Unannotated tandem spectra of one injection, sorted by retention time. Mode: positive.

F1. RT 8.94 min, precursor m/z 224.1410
58.064 <3> / 79.056 <12> / 91.056 <5> / 93.070 <35> / 94.076 <3> / 100.115 <5> / 121.066 <31> / 122.067 <4> / 165.056 <100> / 166.056 <10>

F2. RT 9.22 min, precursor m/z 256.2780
83.085 <37> / 85.102 <44> / 88.077 <100> / 102.092 <57> / 116.106 <45> / 136.931 <89> / 147.044 <40> / 175.148 <37> / 179.023 <34> / 219.055 <39>

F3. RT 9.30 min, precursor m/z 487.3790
133.088 <23> / 191.183 <68> / 209.189 <100> / 210.197 <23> / 263.156 <22> / 263.171 <30> / 371.156 <22> / 445.353 <26> / 447.401 <28>

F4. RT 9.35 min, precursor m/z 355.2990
103.075 <23> / 123.044 <17> / 135.116 <13> / 159.112 <13> / 296.297 <12> / 317.132 <13> / 324.331 <24> / 336.322 <100> / 337.323 <20> / 341.017 <29>

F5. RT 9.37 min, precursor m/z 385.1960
81.069 <54> / 135.118 <46> / 140.045 <36> / 283.246 <40> / 324.321 <100> / 324.342 <42> / 325.340 <65> / 343.128 <44> / 366.350 <85> / 368.389 <58>

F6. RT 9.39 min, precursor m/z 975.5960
974.576 <1> / 975.459 <1> / 975.563 <100> / 975.723 <1>

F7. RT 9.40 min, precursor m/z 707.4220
706.510 <2> / 707.127 <1> / 707.396 <100> / 707.491 <4>

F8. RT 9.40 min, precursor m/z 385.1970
105.074 <30> / 129.052 <21> / 149.022 <24> / 189.161 <16> / 247.243 <41> / 324.327 <100> / 325.335 <22> / 347.311 <33> / 367.238 <15> / 368.388 <16>

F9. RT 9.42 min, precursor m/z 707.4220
706.506 <1> / 707.324 <1> / 707.397 <100> / 707.481 <4>

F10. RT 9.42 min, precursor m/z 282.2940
83.086 <38> / 95.085 <35> / 97.101 <52> / 111.118 <37> / 114.092 <31> / 121.102 <27> / 135.117 <37> / 149.133 <33> / 247.243 <100> / 265.253 <93>

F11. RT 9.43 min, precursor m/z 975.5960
974.530 <1> / 975.562 <100> / 975.670 <1>

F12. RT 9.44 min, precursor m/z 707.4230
706.501 <1> / 706.544 <1> / 707.132 <1> / 707.310 <1> / 707.396 <100> / 707.487 <4>

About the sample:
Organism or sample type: Camellia sinensis
Material: green tea
Title: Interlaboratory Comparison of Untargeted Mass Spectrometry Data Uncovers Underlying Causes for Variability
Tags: natural products, green tea, comparison
